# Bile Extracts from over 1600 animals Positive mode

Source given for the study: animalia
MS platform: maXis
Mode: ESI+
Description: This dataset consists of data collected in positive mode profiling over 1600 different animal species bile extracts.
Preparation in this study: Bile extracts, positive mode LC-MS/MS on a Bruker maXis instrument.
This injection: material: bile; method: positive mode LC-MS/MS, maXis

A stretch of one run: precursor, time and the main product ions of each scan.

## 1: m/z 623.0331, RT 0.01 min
125.9907/5, 245.9375/4, 269.9401/4
287.9440/4, 289.9431/8, 290.9287/4
291.9398/6, 292.9188/3, 309.9549/5
311.9494/3, 329.9543/3, 331.9523/10
333.9462/4, 351.9614/6, 352.9499/4
353.9615/4, 371.9666/4, 373.9631/6
391.9756/4, 393.9692/25, 395.9718/3
413.9807/14, 415.9725/14, 416.9577/3
455.9836/19, 457.9819/7, 475.9929/23
477.9911/38, 478.9889/6, 540.0056/100
541.0085/12, 558.0156/29, 559.0204/6
623.0320/90

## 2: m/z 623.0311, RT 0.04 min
125.9917/5, 245.9388/3, 248.9791/3
269.9361/4, 274.9364/3, 287.9492/4
289.9441/8, 290.9249/4, 291.9355/4
292.9254/3, 309.9519/3, 311.9470/3
329.9567/4, 331.9524/11, 333.9537/4
349.9638/3, 351.9578/10, 352.9399/5
353.9557/6, 373.9602/3, 391.9765/3
393.9687/22, 395.9648/5, 413.9746/16
415.9721/12, 416.9593/3, 455.9832/17
457.9865/6, 475.9920/23, 477.9882/41
478.9838/6, 540.0049/100, 541.0063/13
558.0166/28, 559.0121/5, 623.0322/83

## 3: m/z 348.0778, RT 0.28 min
104.1070/17, 166.0845/3, 193.0049/2
198.9729/5, 211.0167/2, 221.0175/100
222.0215/7, 280.0901/25, 281.0892/2

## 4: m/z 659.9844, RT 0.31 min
104.1012/10, 105.0969/5, 134.9918/10
150.9787/12, 159.0294/4, 177.0280/5
181.0051/10, 196.9830/6, 198.9686/6
202.9825/6, 203.0587/8, 205.0672/4
219.0330/6, 221.0193/65, 236.9882/10
238.9640/5, 241.0243/4, 242.9402/5
247.0223/7, 258.1093/5, 260.0284/5
262.9842/6, 263.9412/5, 280.0906/100
281.0941/15, 296.0030/6, 296.0637/26
296.9851/7, 312.9867/6, 325.9739/5
326.0258/8, 338.0411/4, 346.9504/4
359.0195/10, 379.0126/6, 421.2420/5

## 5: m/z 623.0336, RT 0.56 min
125.9881/5, 247.9299/3, 248.9808/4
267.9461/3, 269.9230/4, 269.9407/4
288.9334/4, 289.9390/6, 290.9251/5
329.9608/3, 331.9534/11, 333.9550/4
349.9654/5, 351.9578/10, 353.9587/5
354.9454/3, 373.9638/6, 391.9708/4
393.9730/19, 395.9710/4, 413.9771/17
415.9679/14, 455.9885/19, 457.9868/4
475.9302/3, 475.9895/23, 477.9866/35
478.9835/4, 495.9999/3, 540.0051/100
541.0074/11, 558.0150/30, 558.9977/3
602.0254/3, 623.0298/81

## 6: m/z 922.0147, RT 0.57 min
96.0102/3, 104.1047/7, 155.0463/3
203.0463/3, 221.0125/7, 280.0287/5
280.0886/11, 324.0653/3, 338.0557/3
348.0333/3, 922.0217/100

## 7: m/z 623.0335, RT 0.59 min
125.9915/5, 204.9788/4, 245.9393/4
247.9347/4, 248.9839/4, 269.9333/8
274.9380/5, 280.0906/5, 287.9493/8
289.9379/7, 290.9263/4, 291.9407/7
292.9227/4, 331.9560/19, 333.9390/5
349.9637/4, 351.9581/10, 352.9409/6
353.9526/6, 391.9751/5, 393.9695/28
395.9646/6, 411.9728/4, 413.9778/16
415.9696/17, 416.9580/7, 455.9892/24
457.9818/10, 475.9938/23, 477.9892/42
478.9768/5, 540.0073/100, 541.0069/13
558.0144/35, 559.0221/6, 623.0320/96

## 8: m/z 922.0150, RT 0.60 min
104.1047/4, 211.0170/3, 221.0204/4
247.9008/3, 280.0750/5, 280.1003/10
348.7438/3, 677.9623/6, 718.5997/3
790.0243/3, 922.0132/100

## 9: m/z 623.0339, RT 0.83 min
125.9906/5, 248.9802/3, 269.9405/4
287.9459/5, 289.9437/7, 290.9253/5
291.9366/6, 292.9258/3, 311.9504/6
329.9565/5, 331.9545/13, 333.9531/4
351.9605/10, 352.9471/5, 353.9529/6
373.9710/4, 391.9760/3, 393.9718/22
395.9645/4, 413.9765/15, 415.9699/14
416.9541/5, 455.9877/21, 457.9869/6
475.9934/24, 477.9887/38, 478.9909/5
493.9955/3, 540.0063/100, 541.0052/12
558.0203/31, 559.0208/4, 623.0314/87

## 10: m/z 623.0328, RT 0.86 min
125.9901/5, 204.9749/4, 245.9299/3
248.9815/3, 274.9294/3, 287.9480/4
289.9469/7, 290.9253/4, 291.9361/4
309.9509/4, 311.9453/3, 329.9633/3
331.9516/14, 333.9524/4, 349.9579/4
351.9609/8, 352.9443/4, 353.9536/5
373.9613/5, 391.9749/3, 393.9707/25
395.9658/4, 411.9818/3, 413.9763/15
415.9702/15, 416.9650/4, 455.9873/18
457.9817/6, 475.9871/18, 477.9897/35
478.9827/6, 540.0063/100, 541.0117/12
558.0146/32, 559.0212/4, 623.0318/78

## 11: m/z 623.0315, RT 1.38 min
125.9910/4, 245.9371/3, 269.9367/6
287.9487/5, 289.9433/8, 290.9258/5
291.9364/5, 292.9263/4, 329.9521/4
331.9506/13, 333.9483/5, 351.9590/8
352.9468/3, 353.9537/6, 373.9613/5
391.9773/4, 393.9674/24, 395.9632/5
413.9749/17, 414.9607/4, 415.9722/14
455.9864/22, 457.9820/8, 475.9942/23
477.9882/39, 478.9815/5, 494.0040/4
540.0060/100, 541.0095/15, 558.0167/33
559.0195/4, 623.0314/89

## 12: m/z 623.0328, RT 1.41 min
125.9910/4, 204.9742/4, 269.9362/4
274.9336/4, 287.9471/5, 289.9434/8
290.9281/5, 291.9393/6, 311.9506/3
329.9586/4, 331.9521/15, 333.9500/5
351.9584/9, 352.9433/3, 353.9568/6
371.9687/4, 373.9631/4, 391.9756/4
393.9677/21, 411.9840/3, 413.9755/14
415.9718/15, 416.9593/4, 455.9883/21
457.9859/7, 475.9949/26, 477.9893/40
478.9854/5, 540.0057/100, 541.0068/11
558.0175/35, 559.0181/5, 623.0324/92

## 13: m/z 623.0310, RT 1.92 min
125.9913/4, 269.9349/7, 274.9290/3
287.9515/5, 289.9433/8, 290.9286/4
291.9360/5, 309.9480/4, 311.9515/3
329.9552/4, 331.9546/17, 333.9528/4
351.9594/11, 352.9427/6, 353.9547/4
373.9644/4, 391.9778/4, 393.9699/24
395.9678/6, 413.9777/17, 415.9702/14
416.9626/3, 455.9873/22, 457.9754/7
475.9946/26, 476.9998/3, 477.9880/42
478.9888/4, 539.8691/3, 540.0052/100
541.0122/12, 558.0170/34, 559.0216/3
602.0194/4, 623.0326/95

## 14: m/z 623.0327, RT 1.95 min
125.9898/4, 247.9346/4, 267.9406/3
269.9353/6, 287.9467/5, 289.9415/8
290.9246/6, 291.9384/5, 292.9248/4
311.9457/4, 329.9576/5, 331.9525/12
349.9650/3, 351.9576/12, 352.9441/4
353.9545/6, 373.9662/5, 393.9683/22
395.9676/5, 413.9749/14, 415.9713/16
416.9623/6, 455.9866/23, 457.9848/6
475.9927/23, 477.9875/42, 478.9870/7
540.0057/100, 541.0121/14, 558.0181/34
559.0213/4, 623.0319/91

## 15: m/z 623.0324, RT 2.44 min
125.9908/4, 269.9331/5, 274.9300/4
287.9460/4, 289.9456/8, 290.9283/5
291.9359/5, 292.9257/4, 309.9505/3
329.9608/5, 331.9557/15, 333.9523/5
351.9613/8, 352.9482/4, 353.9539/5
373.9661/5, 393.9712/26, 395.9630/4
413.9766/17, 414.9707/4, 415.9703/16
455.9870/24, 456.9937/4, 457.9831/7
475.9937/25, 476.9920/4, 477.9886/39
478.9824/5, 493.9948/4, 539.8995/5
540.0054/100, 541.0084/12, 558.0189/35
559.0204/6, 602.0237/3, 623.0320/85

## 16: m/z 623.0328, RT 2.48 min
287.9444/4, 289.9425/7, 291.9352/4
311.9440/3, 329.9596/5, 331.9526/13
349.9634/3, 351.9608/10, 352.9386/3
353.9527/4, 373.9607/4, 393.9707/20
395.9618/4, 413.9726/16, 415.9736/15
455.9856/18, 457.9801/6, 475.9941/20
477.9869/35, 478.9895/4, 540.0062/100
541.0091/12, 558.0161/35, 559.0288/4
623.0320/96

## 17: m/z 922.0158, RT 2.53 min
165.0090/1, 217.0480/1, 255.9555/1
301.0707/23, 302.0785/3, 303.0680/2
397.9483/1, 677.9804/2, 698.1995/1
789.9476/3, 789.9883/3, 922.0135/100

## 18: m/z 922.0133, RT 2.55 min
297.1140/1, 301.0735/18, 302.0694/3
321.9389/1, 379.1122/1, 396.0757/1
453.9434/1, 676.9668/1, 678.9220/1
786.6476/1, 789.8434/1, 789.9426/2
790.0006/3, 790.9847/1, 920.2196/1
922.0145/100

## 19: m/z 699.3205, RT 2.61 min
130.0676/5, 138.0537/6, 146.9824/9
203.0394/8, 204.0921/5, 209.0476/6
221.0531/9, 239.0193/6, 244.0149/6
319.1269/5, 321.1468/22, 358.1320/5
360.0569/5, 365.1325/5, 400.1232/5
421.2296/100, 422.2379/20, 550.2136/5
643.9971/5

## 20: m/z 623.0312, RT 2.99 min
125.9918/5, 204.9719/3, 245.9352/4
247.9352/4, 248.9779/4, 269.9368/4
287.9462/6, 289.9438/8, 290.9292/5
291.9334/4, 329.9591/5, 331.9513/11
333.9516/5, 349.9654/5, 351.9589/11
353.9530/6, 354.9468/3, 373.9627/5
393.9691/24, 395.9659/6, 413.9731/14
415.9739/14, 416.9577/4, 455.9874/20
457.9856/5, 475.9916/22, 477.9898/39
478.9891/7, 540.0061/100, 541.0093/13
558.0186/37, 559.0236/3, 623.0331/99

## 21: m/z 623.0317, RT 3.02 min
125.9929/4, 204.9745/5, 247.9342/3
269.9370/4, 287.9472/5, 289.9443/9
290.9280/5, 291.9354/3, 309.9503/3
311.9456/6, 329.9553/4, 331.9541/15
333.9500/5, 349.9649/3, 351.9575/8
352.9449/4, 353.9536/6, 371.9674/3
373.9629/6, 393.9710/24, 395.9642/4
413.9759/17, 414.9572/3, 415.9743/15
455.9883/24, 457.9848/7, 475.9925/26
476.9966/4, 477.9910/41, 478.9830/6
539.8645/4, 540.0071/100, 541.0069/15
558.0176/32, 559.0243/5, 623.0328/95

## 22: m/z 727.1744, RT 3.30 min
360.0853/4, 375.1047/100, 376.1108/15
377.1109/4, 551.1401/44, 552.1447/13
553.1476/2, 727.1670/4

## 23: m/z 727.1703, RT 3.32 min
285.0802/3, 360.0754/4, 375.0000/2
375.1068/100, 376.1092/22, 377.1114/5
551.1401/41, 552.1450/10, 553.1494/2
727.1733/3

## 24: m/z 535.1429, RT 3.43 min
329.0623/15, 344.0846/8, 359.1107/100
360.1144/21, 361.1146/3

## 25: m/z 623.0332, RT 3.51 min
125.9906/4, 204.9714/4, 245.9364/4
247.9343/4, 269.9375/6, 274.9353/4
287.9432/4, 289.9414/5, 290.9289/5
291.9387/5, 292.9238/4, 309.9465/5
311.9443/5, 329.9536/4, 331.9528/16
333.9448/6, 349.9561/4, 351.9616/13
353.9603/4, 373.9662/5, 391.9733/4
393.9714/27, 395.9673/5, 413.9762/16
415.9724/16, 416.9632/4, 455.9896/23
457.9870/8, 475.9889/23, 477.9885/43
478.9857/5, 540.0060/100, 541.0119/11
558.0184/38, 559.0184/4, 623.0330/94

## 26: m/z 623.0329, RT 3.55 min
269.9368/5, 289.9382/7, 290.9293/5
291.9336/4, 329.9501/4, 331.9540/11
333.9496/4, 351.9582/11, 353.9554/5
373.9693/4, 393.9668/21, 395.9648/4
413.9721/15, 415.9718/20, 455.9857/20
457.9822/7, 475.9918/24, 477.9895/46
478.9787/4, 540.0048/99, 541.0083/13
558.0176/38, 559.0204/5, 623.0305/100

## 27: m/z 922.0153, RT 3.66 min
204.0851/2, 247.0166/1, 269.0787/2
293.2115/1, 299.1337/1, 422.0760/1
453.9256/1, 498.1481/1, 507.2481/2
535.1463/3, 652.1700/1, 658.2245/1
670.1580/1, 677.7258/1, 677.9941/2
732.0705/2, 758.3086/2, 790.0004/3
822.2755/2, 922.0148/100

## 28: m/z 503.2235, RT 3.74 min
155.0808/4, 157.1000/4, 159.1208/8
173.1205/3, 181.0137/10, 183.1147/4
197.0950/3, 198.9906/6, 199.0194/50
199.0985/4, 200.0243/6, 209.0038/4
217.0317/61, 225.1666/3, 227.1187/4
227.1403/6, 227.1782/4, 251.1418/3
251.1859/5, 268.0623/5, 269.0768/4
269.1914/16, 270.1951/5, 285.0728/6
299.0566/4, 300.0435/4, 313.0733/4
314.0778/11, 327.1926/4, 329.0516/6
329.1012/100, 330.1097/11, 331.0967/5
429.2543/5, 486.2642/5, 503.2266/5

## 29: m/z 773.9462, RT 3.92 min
319.2408/3, 337.2513/15, 338.2541/4
462.2658/100, 463.2692/30, 464.2677/9
480.2757/44, 481.2793/13, 482.2787/4
498.2868/30, 499.2903/9, 500.2880/3
516.2968/11, 517.3017/4

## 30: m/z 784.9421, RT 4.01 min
319.2376/3, 337.2531/17, 338.2569/4
395.2565/5, 413.2653/9, 462.2661/100
463.2695/27, 464.2699/8, 465.2755/2
480.2760/36, 481.2792/9, 482.2793/4
484.2450/5, 498.2876/19, 499.2914/8
502.2598/11, 503.2647/3, 516.2990/6
517.2961/3, 520.1899/3, 520.2697/28
521.2709/7, 522.2618/2, 538.2792/90
539.2802/28, 540.2836/11

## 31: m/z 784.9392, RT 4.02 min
148.0041/3, 319.2454/3, 337.2496/15
338.2489/4, 395.2521/5, 396.2594/3
413.2656/9, 462.2670/95, 463.2680/30
464.2712/9, 465.2628/2, 480.2734/33
481.2781/12, 482.2680/4, 484.2509/5
498.2857/20, 499.2951/7, 500.2841/3
502.2617/12, 503.2633/4, 516.2902/7
520.2672/22, 521.2773/7, 538.2808/100
539.2852/30, 540.2739/9

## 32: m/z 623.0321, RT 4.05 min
125.9913/6, 269.9379/5, 287.9477/5
289.9441/7, 290.9293/4, 291.9387/5
309.9518/3, 311.9523/4, 329.9557/4
331.9559/12, 333.9507/3, 351.9607/9
353.9538/4, 373.9659/4, 391.9755/3
393.9693/22, 395.9655/5, 413.9769/14
415.9730/16, 455.9865/21, 457.9835/7
475.9945/22, 477.9888/38, 478.9849/6
540.0065/100, 541.0090/11, 558.0164/33
559.0182/4, 623.0323/94

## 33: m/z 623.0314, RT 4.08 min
125.9918/4, 204.9764/3, 248.9807/3
269.9397/5, 274.9341/3, 287.9434/5
289.9414/7, 290.9288/3, 291.9397/4
309.9507/4, 329.9584/4, 331.9531/12
333.9461/4, 351.9582/9, 353.9548/5
373.9669/4, 391.9755/3, 393.9706/21
395.9669/4, 413.9772/14, 415.9716/15
455.9843/18, 457.9811/6, 475.9934/20
477.9897/40, 478.9813/5, 540.0053/100
541.0094/12, 558.0168/37, 559.0200/4
623.0314/94

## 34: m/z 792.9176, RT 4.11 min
126.0206/3, 227.1455/3, 227.1830/2
319.2384/4, 337.2512/22, 338.2609/6
352.1500/3, 462.2662/100, 463.2694/29
464.2678/11, 465.2794/2, 480.1977/3
480.2786/32, 481.2805/9, 482.2735/6
498.2817/14, 499.2894/6, 500.2116/11
500.2918/3, 501.2218/4, 516.3031/4
517.3137/3, 518.2260/4, 520.2762/3
538.2842/11, 539.2976/3, 554.2532/9
560.2631/2

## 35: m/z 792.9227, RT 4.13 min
208.0594/3, 319.2344/3, 337.2495/22
338.2590/4, 462.2649/100, 463.2696/31
464.2719/7, 465.2678/2, 480.1489/2
480.2787/35, 481.2777/7, 482.2707/3
498.2834/19, 499.2899/5, 500.2133/12
501.2144/5, 516.2955/4, 518.2231/4
520.2668/4, 536.2374/2, 538.2802/7
539.2808/3, 554.2072/3, 554.2527/8
555.2500/4, 560.2646/2

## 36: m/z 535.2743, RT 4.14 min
126.0207/4, 148.0027/20, 199.1462/6
208.0640/6, 209.1268/4, 213.1649/4
225.1642/2, 227.1459/6, 227.1757/3
295.2036/3, 319.2414/9, 320.2434/3
337.2498/35, 338.2551/8, 359.1111/7
360.1097/2, 377.2473/2, 395.2487/11
413.2674/11, 462.2658/100, 463.2697/32
464.2673/9, 480.2731/9, 481.2759/4
484.2465/18, 498.2747/4, 500.2128/15
501.2006/3, 502.2580/15, 518.2259/10
519.2300/2, 520.2693/9

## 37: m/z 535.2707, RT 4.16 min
126.0205/9, 148.0045/23, 185.1352/2
199.1481/4, 208.0635/9, 209.1294/2
213.1624/4, 227.1430/7, 227.1785/3
229.1561/3, 319.2392/10, 320.2497/2
337.1772/2, 337.2496/40, 338.2525/12
359.1128/5, 359.2351/2, 377.2487/3
395.2532/14, 413.2643/14, 462.1213/2
462.2670/100, 463.2682/33, 464.2110/2
464.2711/8, 480.2267/2, 480.2770/12
481.2877/4, 484.2455/19, 498.2931/4
500.2136/19, 501.2204/6, 502.2624/16
518.2233/7, 519.2292/3, 520.2745/10

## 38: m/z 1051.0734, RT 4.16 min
319.2418/4, 337.2573/10, 338.2529/6
462.1552/3, 462.2661/100, 463.1948/4
463.2678/35, 464.2648/10, 480.2762/89
481.2255/4, 481.2836/23, 482.2736/8
498.2885/93, 499.2936/30, 500.2940/9
501.2803/3, 516.1644/4, 516.2943/47
517.2972/17, 518.3034/6, 520.2775/8
533.3289/5, 538.1313/3, 538.1694/7
538.2791/79, 539.2809/25, 540.2807/5
554.2536/7, 1013.5759/3, 1015.5101/4
1031.5925/31, 1032.6057/21, 1033.5121/13
1033.6080/12, 1034.5400/9, 1035.5426/5

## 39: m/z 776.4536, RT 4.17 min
319.2420/3, 337.2511/17, 338.2544/5
462.2659/100, 463.2690/31, 464.2664/10
480.2763/41, 481.2797/14, 482.2773/4
498.2865/26, 499.2910/9, 500.2887/3
516.2981/10, 517.3011/3

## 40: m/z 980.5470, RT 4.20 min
208.0637/2, 319.2407/5, 337.2503/21
338.2537/5, 412.2835/14, 413.2812/4
430.2929/7, 448.3067/3, 462.2664/100
463.2703/25, 464.2630/9, 466.3015/2
480.2772/26, 481.2795/8, 482.2712/3
498.2859/14, 499.2896/4, 516.2953/4
